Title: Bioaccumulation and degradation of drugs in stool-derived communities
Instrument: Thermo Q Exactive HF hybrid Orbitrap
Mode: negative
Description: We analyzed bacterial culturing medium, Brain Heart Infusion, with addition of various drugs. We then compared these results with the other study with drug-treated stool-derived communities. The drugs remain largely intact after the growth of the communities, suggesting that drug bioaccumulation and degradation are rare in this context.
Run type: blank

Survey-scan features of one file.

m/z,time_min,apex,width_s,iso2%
310.9307,2.59,4.6e4,6,-
115.9263,2.59,4.5e4,3,-
380.9175,2.59,3.4e4,2,-
324.8338,2.59,3.3e4,3,-
159.0657,2.59,3.3e4,10,-
123.0192,2.59,2.6e4,2,-
163.0143,2.59,2.5e4,12,-
256.8464,2.59,2.0e5,5,-
130.9915,2.59,7.0e4,2,-
313.8366,2.59,6.4e4,5,-
242.9432,2.59,5.1e4,13,-
257.8466,2.59,3.9e4,5,-
143.0343,2.59,3.7e4,14,-
148.9384,2.59,3.7e4,5,-
127.0141,2.59,3.3e4,18,-
68.0132,2.59,3.0e4,30,-
100.9390,2.59,2.6e4,2,-
201.8586,2.59,2.4e4,4,-
446.9046,2.59,2.3e4,2,-
202.9060,2.59,2.2e4,4,-
353.8961,2.59,2.2e4,4,-
174.9257,2.60,1.2e5,12,-
199.8506,2.60,1.1e5,8,-
200.8585,2.60,1.0e5,4,-
132.8994,2.60,6.7e4,15,-
218.8532,2.60,5.6e4,4,-
213.9107,2.60,5.2e4,5,-
119.9067,2.60,5.1e4,6,-
115.9255,2.60,5.1e4,5,-
403.8785,2.60,3.4e4,4,-
181.9889,2.60,3.4e4,2,-
335.9124,2.60,2.8e4,3,-
74.0238,2.60,2.8e4,5,-
175.9081,2.60,2.3e4,3,-
146.9225,2.61,1.9e5,5,-
135.8940,2.61,9.6e4,13,-
171.9312,2.61,6.1e4,15,-
284.8413,2.61,5.3e4,4,-
286.8412,2.61,4.6e4,4,-
130.9358,2.61,4.4e4,15,-
312.9285,2.61,3.6e4,2,-
137.8911,2.61,3.4e4,12,-
248.8870,2.61,3.3e4,4,-
165.8939,2.61,2.7e4,5,-
196.9215,2.61,2.7e4,4,-
356.8245,2.61,2.6e4,3,-
476.8313,2.61,2.6e4,3,-
228.9057,2.61,2.6e4,7,-
201.9058,2.61,1.8e5,20,-
129.0185,2.61,9.6e4,2,-
280.8984,2.61,8.6e4,7,-
325.8443,2.61,5.3e4,5,-
417.8548,2.61,3.7e4,3,-
102.9328,2.61,3.6e4,9,-
410.8237,2.61,2.5e4,3,-
174.8866,2.62,7.7e4,13,-
262.9119,2.62,7.0e4,11,-
294.8311,2.62,6.9e4,5,-
140.9851,2.62,5.4e4,2,-
408.8236,2.62,4.8e4,3,-
338.8592,2.62,4.8e4,3,-
472.8343,2.62,4.1e4,4,-
372.8081,2.62,3.7e4,3,-
325.8624,2.62,3.3e4,3,-
275.9060,2.62,3.0e4,3,-
406.8464,2.62,2.9e4,4,-
190.8794,2.62,2.3e4,3,-
260.9163,2.63,1.9e5,11,-
102.9479,2.63,1.1e5,13,-
148.9181,2.63,9.7e4,4,-
90.9327,2.63,7.8e4,5,-
474.8342,2.63,5.1e4,4,-
174.8634,2.63,4.8e4,4,-
386.8417,2.63,4.3e4,3,-
351.8679,2.63,4.0e4,7,-
176.8837,2.63,3.9e4,4,-
332.8461,2.63,3.2e4,4,-
89.9248,2.63,3.0e4,4,-
124.9542,2.63,2.8e4,6,-
205.0091,2.63,2.7e4,6,-
108.9348,2.63,2.5e4,5,-
112.9914,2.63,2.5e4,5,-
145.9302,2.63,2.4e4,9,-
194.9239,2.63,1.6e5,12,-
163.8968,2.63,8.4e4,6,-
229.9009,2.63,6.0e4,5,-
388.8420,2.63,5.5e4,3,-
256.9206,2.63,3.6e4,10,-
209.9187,2.63,3.3e4,4,-
87.9244,2.63,3.2e4,4,-
92.9277,2.63,2.9e4,9,-
140.0346,2.63,2.7e4,9,-
290.8540,2.63,2.7e4,3,-
92.0245,2.63,2.6e4,7,-
174.9293,2.63,2.4e4,6,-
210.9162,2.63,2.4e4,3,-
257.8566,2.64,5.7e4,16,-
385.8737,2.64,3.3e4,4,-
235.9085,2.65,3.2e4,10,-
200.8509,2.65,3.1e4,9,-
178.9027,2.65,4.3e4,9,-
228.1239,2.65,2.9e4,4,-
195.9133,2.65,2.6e4,5,-
171.0658,2.65,2.4e4,9,-
365.0243,2.65,2.3e4,3,-
160.9349,2.66,2.0e5,20,-
286.9511,2.66,9.1e4,6,-
91.0058,2.66,4.4e4,3,-
194.9997,2.66,3.5e4,2,-
508.9393,2.66,3.4e4,4,-
210.9312,2.66,3.4e4,4,-
238.8699,2.66,3.3e4,11,-
253.9796,2.66,3.0e4,2,-
242.8734,2.66,3.0e4,11,-
234.8720,2.66,2.9e4,10,-
135.0099,2.66,2.7e4,6,-
196.9095,2.66,2.7e4,5,-
176.8947,2.66,2.4e4,4,-
164.0347,2.66,2.4e4,6,-
341.0045,2.66,2.2e4,2,-
304.9771,2.66,2.2e5,3,-
75.0079,2.66,1.6e5,32,-
190.9838,2.66,1.6e5,2,-
238.9896,2.66,1.5e5,3,-
147.0291,2.66,1.5e5,2,-
186.9333,2.66,1.4e5,2,-
287.0465,2.66,1.4e5,2,-
269.9698,2.66,1.3e5,2,-
421.0262,2.66,1.3e5,2,-
355.0340,2.66,1.1e5,2,-
188.9412,2.66,1.1e5,2,-
489.0135,2.66,9.5e4,2,-
226.9605,2.66,9.1e4,2,-
157.9306,2.66,8.5e4,2,-
248.9218,2.66,7.9e4,2,-
133.0135,2.66,7.6e4,2,-
238.9128,2.66,6.6e4,11,-
202.9970,2.66,6.5e4,3,-
254.9265,2.66,6.5e4,10,-
240.9851,2.66,6.5e4,3,-
146.9937,2.66,6.4e4,2,-
149.0069,2.66,5.7e4,2,-
135.0291,2.66,5.5e4,3,-
209.0040,2.66,5.2e4,4,-
285.9641,2.66,4.8e4,2,-
210.9689,2.66,4.0e4,2,-
423.0214,2.66,3.8e4,2,-
221.9026,2.66,3.8e4,12,-
316.9092,2.66,3.6e4,17,-
136.0397,2.66,3.6e4,18,-
355.0208,2.66,3.4e4,6,-
217.0127,2.66,3.4e4,3,-
331.9693,2.66,3.3e4,2,-
115.0029,2.66,3.3e4,3,-
111.0078,2.66,3.1e4,4,-
142.9954,2.66,3.1e4,4,-
271.8967,2.66,3.1e4,8,-
185.9109,2.66,3.0e4,6,-
171.9464,2.66,3.0e4,10,-
162.8385,2.66,2.9e4,8,-
321.0181,2.66,2.8e4,13,-
103.9193,2.66,2.8e4,3,-
175.9807,2.66,2.7e4,6,-
165.0187,2.66,2.5e4,3,-
335.0341,2.66,2.5e4,3,-
103.0028,2.66,2.5e4,2,-
146.9326,2.66,2.4e4,11,-
157.0111,2.66,2.1e4,3,-
179.0556,2.67,2.0e5,3,-
233.9298,2.67,1.9e5,3,-
91.0583,2.67,1.6e5,2,-
372.9645,2.67,1.3e5,3,-
440.9520,2.67,7.9e4,3,-
185.9469,2.67,7.0e4,3,-
362.8756,2.67,6.5e4,7,-
208.9343,2.67,6.4e4,5,-
159.9385,2.67,5.8e4,13,-
162.9306,2.67,5.7e4,10,-
345.9801,2.67,5.5e4,2,-
240.8707,2.67,5.3e4,9,-
223.0197,2.67,5.1e4,4,-
234.9940,2.67,4.6e4,3,-
159.0068,2.67,4.6e4,3,-
189.9397,2.67,4.6e4,2,-
159.0461,2.67,4.5e4,2,-
273.0171,2.67,4.2e4,15,-
143.9513,2.67,3.9e4,2,-
142.9434,2.67,3.9e4,4,-
239.0148,2.67,3.7e4,14,-
138.9869,2.67,3.7e4,4,-
333.0182,2.67,3.7e4,5,-
305.0233,2.67,3.6e4,15,-
85.9456,2.67,3.5e4,7,-
237.8710,2.67,3.4e4,9,-
303.0274,2.67,3.2e4,4,-
112.0396,2.67,3.1e4,9,-
146.9618,2.67,3.0e4,6,-
214.8591,2.67,3.0e4,7,-
194.8558,2.67,2.8e4,8,-
152.9963,2.67,2.7e4,5,-
207.0084,2.67,2.7e4,3,-
179.9720,2.67,2.5e4,9,-
288.9467,2.67,2.4e4,3,-
224.9989,2.67,2.4e4,3,-
287.0325,2.67,2.3e4,5,-
319.0384,2.67,2.1e4,5,-
140.9853,2.68,1.3e5,3,-
306.9775,2.68,1.0e5,3,-
323.0138,2.68,4.4e4,3,-
308.9731,2.68,3.8e4,3,-
255.0261,2.68,3.0e4,5,-
150.0012,2.68,3.0e4,10,-
168.9805,2.68,2.3e4,2,-
185.0815,2.68,2.3e4,7,-
170.9437,2.69,9.8e4,13,-
147.9263,2.69,7.8e4,20,-
289.0120,2.69,3.4e4,16,-
189.9311,2.69,3.3e4,12,-
234.1579,2.69,3.1e4,7,-
108.0446,2.69,3.1e4,14,-
207.9308,2.69,2.8e4,6,-
113.0075,2.70,1.7e5,3,-
146.9227,2.70,1.5e5,7,-
182.8961,2.70,4.5e4,7,-
386.8414,2.70,4.1e4,6,-
117.9308,2.70,2.4e4,12,-
260.9164,2.70,1.5e5,7,-
371.8840,2.70,2.7e4,2,-
401.9255,2.70,2.5e4,5,-
393.8317,2.70,2.4e4,6,-
130.9567,2.70,2.3e4,10,-
186.0380,2.71,4.2e4,2,-
398.8869,2.71,2.7e4,4,-
138.9062,2.71,2.2e4,2,-
403.8786,2.71,2.1e4,5,-
190.8797,2.71,2.1e4,3,-
170.9905,2.71,2.1e5,2,-
180.8991,2.71,1.2e5,13,-
215.0094,2.71,3.3e4,12,-
165.8939,2.71,2.5e4,5,-
336.8584,2.71,2.2e4,2,-
291.8961,2.71,2.1e4,6,-
192.9284,2.72,2.4e5,7,-
140.9853,2.72,1.2e5,4,-
240.9108,2.72,1.1e5,7,-
116.9054,2.72,9.8e4,3,-
142.9810,2.72,5.6e4,6,-
303.8963,2.72,3.4e4,11,-
372.8082,2.72,3.3e4,5,-
474.8342,2.72,2.8e4,5,-
109.0287,2.72,2.7e4,2,-
240.9287,2.72,2.2e4,3,-
113.0054,2.72,1.3e5,5,-
134.8647,2.72,6.6e4,13,-
121.9432,2.72,5.6e4,12,-
264.8820,2.72,5.2e4,10,-
312.8363,2.72,4.6e4,6,-
472.8346,2.72,3.3e4,5,-
89.9248,2.72,3.0e4,6,-
307.0022,2.72,2.9e4,3,-
210.9161,2.72,2.7e4,4,-
143.0707,2.72,2.3e4,6,-
108.9348,2.72,2.3e4,4,-
95.9751,2.72,2.2e4,3,-
330.8993,2.73,5.4e4,6,-
161.9348,2.73,4.1e4,20,-
338.8594,2.73,2.9e4,6,-
202.9059,2.73,2.9e4,8,-
312.9271,2.73,2.4e4,6,-
127.0393,2.73,2.2e4,3,-
253.9036,2.73,2.1e4,4,-
119.9462,2.74,1.5e5,13,-
349.8672,2.74,7.1e4,7,-
385.8735,2.74,4.5e4,6,-
388.8417,2.74,3.7e4,5,-
435.8940,2.74,3.5e4,6,-
174.8634,2.74,3.3e4,6,-
325.8623,2.74,3.2e4,7,-
221.0818,2.74,2.8e4,8,-
160.8414,2.74,2.5e4,7,-
340.8357,2.74,2.2e4,5,-
196.9465,2.74,2.1e4,2,-
285.9087,2.74,3.9e4,6,-
462.8787,2.74,3.9e4,6,-
280.9891,2.74,3.4e4,5,-
91.0058,2.74,3.0e4,5,-
124.9542,2.74,2.7e4,5,-
241.9136,2.74,2.6e4,13,-
353.0251,2.74,2.5e4,9,-
94.9242,2.74,2.4e4,10,-
152.9774,2.74,2.2e4,3,-
396.8914,2.74,6.9e4,5,-
136.9091,2.74,5.3e4,11,-
197.9090,2.74,4.6e4,11,-
316.8745,2.74,4.2e4,13,-
339.0085,2.74,2.4e4,9,-
164.0346,2.74,2.1e4,3,-
328.9039,2.75,1.3e5,6,-
367.9067,2.75,1.1e5,8,-
248.8872,2.75,4.1e4,7,-
275.9061,2.75,3.7e4,6,-
191.9317,2.75,3.6e4,6,-
209.9187,2.75,3.0e4,5,-
185.0814,2.75,2.8e4,3,-
140.0346,2.75,2.7e4,24,-
173.0926,2.75,2.4e4,7,-
332.8695,2.75,4.5e4,9,-
305.8851,2.75,3.4e4,4,-
126.8802,2.75,3.1e4,5,-
169.0864,2.75,2.9e4,6,-
315.8335,2.75,2.5e4,4,-
262.9119,2.76,6.0e4,6,-
170.8703,2.76,3.5e4,11,-
417.8550,2.76,3.5e4,6,-
173.0814,2.76,3.1e4,13,-
324.9082,2.76,2.7e4,3,-
172.8674,2.76,2.7e4,11,-
300.9319,2.76,2.4e4,5,-
138.9868,2.76,2.4e4,2,-
164.9565,2.77,2.3e5,11,-
207.9184,2.77,8.7e4,11,-
132.8671,2.77,7.8e4,16,-
115.8982,2.77,4.4e4,8,-
387.1146,2.77,3.8e4,2,-
158.9780,2.77,3.3e4,10,-
354.8288,2.77,3.3e4,5,-
343.8936,2.77,2.7e4,5,-
411.8811,2.77,2.5e4,5,-
127.0141,2.77,2.2e4,2,-
232.9443,2.77,7.7e4,9,-
136.8622,2.77,3.1e4,12,-
148.9384,2.77,3.0e4,6,-
286.8413,2.77,3.0e4,5,-
168.8356,2.77,2.8e4,5,-
87.9244,2.77,2.8e4,6,-
157.0694,2.77,2.6e4,3,-
195.9134,2.77,2.6e4,4,-
172.0884,2.78,2.3e5,2,-
140.9854,2.78,1.2e5,7,-
240.0763,2.78,8.0e4,1,-
170.8327,2.78,4.5e4,5,-
218.0805,2.78,1.8e5,1,-
286.0683,2.78,7.6e4,2,-
172.9407,2.78,3.4e4,13,-
323.0138,2.78,3.3e4,6,-
154.9732,2.78,2.1e4,7,-
103.9756,2.79,1.4e5,12,-
101.9800,2.79,1.2e5,11,-
342.9542,2.79,5.5e4,3,-
149.0862,2.79,5.0e4,2,-
142.9811,2.79,4.8e4,11,-
235.0708,2.79,4.2e4,2,-
144.8904,2.79,3.5e4,8,-
109.0286,2.79,3.1e4,9,-
208.9732,2.79,2.9e4,13,-
302.1010,2.79,2.7e4,2,-
173.9300,2.79,2.3e4,4,-
145.0612,2.79,2.3e4,2,-
373.0725,2.80,1.8e5,2,-
311.0167,2.80,1.6e5,3,-
167.0092,2.80,1.4e5,2,-
253.0713,2.80,1.1e5,2,-
274.9667,2.80,9.5e4,2,-
295.0005,2.80,9.3e4,3,-
314.9597,2.80,8.2e4,3,-
281.0193,2.80,7.6e4,2,-
174.0348,2.80,7.2e4,2,-
254.9846,2.80,6.8e4,3,-
385.0292,2.80,6.6e4,2,-
208.9789,2.80,6.6e4,2,-
219.0313,2.80,6.3e4,2,-
285.9646,2.80,6.1e4,2,-
259.0017,2.80,5.1e4,3,-
379.0040,2.80,5.1e4,3,-
92.9949,2.80,4.9e4,10,-
167.0155,2.80,3.2e4,3,-
250.1449,2.80,2.3e4,3,-
236.0911,2.80,2.4e5,2,-
162.9888,2.80,2.0e5,2,-
75.0301,2.80,1.7e5,2,-
269.0352,2.80,1.6e5,2,-
268.0273,2.80,1.5e5,2,-
118.9260,2.80,1.5e5,18,-
317.0408,2.80,1.5e5,2,-
315.9698,2.80,1.3e5,2,-
383.0276,2.80,1.2e5,2,-
305.0117,2.80,1.2e5,2,-
196.9496,2.80,1.1e5,2,-
252.9847,2.80,9.7e4,3,-
276.0893,2.80,9.5e4,2,-
185.0063,2.80,9.5e4,3,-
144.9784,2.80,9.4e4,2,-
319.0366,2.80,7.8e4,2,-
205.0306,2.80,7.1e4,2,-
186.9335,2.80,6.7e4,3,-
293.9878,2.80,6.5e4,2,-
73.0144,2.80,6.5e4,2,-
185.9469,2.80,4.8e4,3,-
323.0286,2.80,3.8e4,3,-
387.0259,2.80,3.0e4,4,-
